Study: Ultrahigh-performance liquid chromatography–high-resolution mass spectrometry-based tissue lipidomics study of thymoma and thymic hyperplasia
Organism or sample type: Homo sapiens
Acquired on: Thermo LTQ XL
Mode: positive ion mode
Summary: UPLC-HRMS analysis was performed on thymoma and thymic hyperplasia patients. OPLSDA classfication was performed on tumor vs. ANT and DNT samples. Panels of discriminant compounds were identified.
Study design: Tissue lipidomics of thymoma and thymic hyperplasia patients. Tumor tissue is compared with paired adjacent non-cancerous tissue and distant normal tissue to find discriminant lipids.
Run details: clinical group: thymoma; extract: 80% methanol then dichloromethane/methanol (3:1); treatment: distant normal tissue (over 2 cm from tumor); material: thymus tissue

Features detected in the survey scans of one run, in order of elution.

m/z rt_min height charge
651.600 0.97 1.1e4 -
425.408 0.97 1.0e4 -
405.212 0.97 9.6e3 -
384.346 0.98 3.5e4 1
374.302 0.98 3.1e4 1
513.385 0.98 2.0e4 -
975.638 0.98 1.3e4 1
666.430 0.98 1.3e4 -
450.318 0.98 1.3e4 -
468.329 0.98 1.2e4 -
1009.623 0.98 7.4e3 -
702.492 0.98 7.0e3 -
933.593 0.98 6.5e3 -
180.101 0.98 5.4e3 -
446.419 1.00 7.1e4 1
959.607 1.00 5.4e4 1
526.429 1.00 5.0e4 1
429.403 1.00 2.8e4 -
548.368 1.00 2.6e4 1
445.366 1.00 1.8e4 -
408.367 1.00 1.8e4 -
1001.652 1.00 1.8e4 1
598.376 1.00 8.4e3 -
339.289 1.00 7.7e3 -
390.276 1.00 7.6e3 -
556.338 1.00 6.6e3 -
564.258 1.00 6.5e3 -
462.293 1.00 4.7e3 -
416.213 1.00 3.4e3 -
508.434 1.01 7.3e4 1
482.403 1.01 5.9e4 1
312.362 1.01 5.6e4 -
322.274 1.01 3.8e4 1
550.270 1.01 2.3e4 1
403.352 1.01 2.2e4 -
305.247 1.01 1.7e4 -
390.312 1.01 1.2e4 -
427.354 1.01 1.1e4 -
435.369 1.01 9.7e3 -
522.276 1.01 8.7e3 -
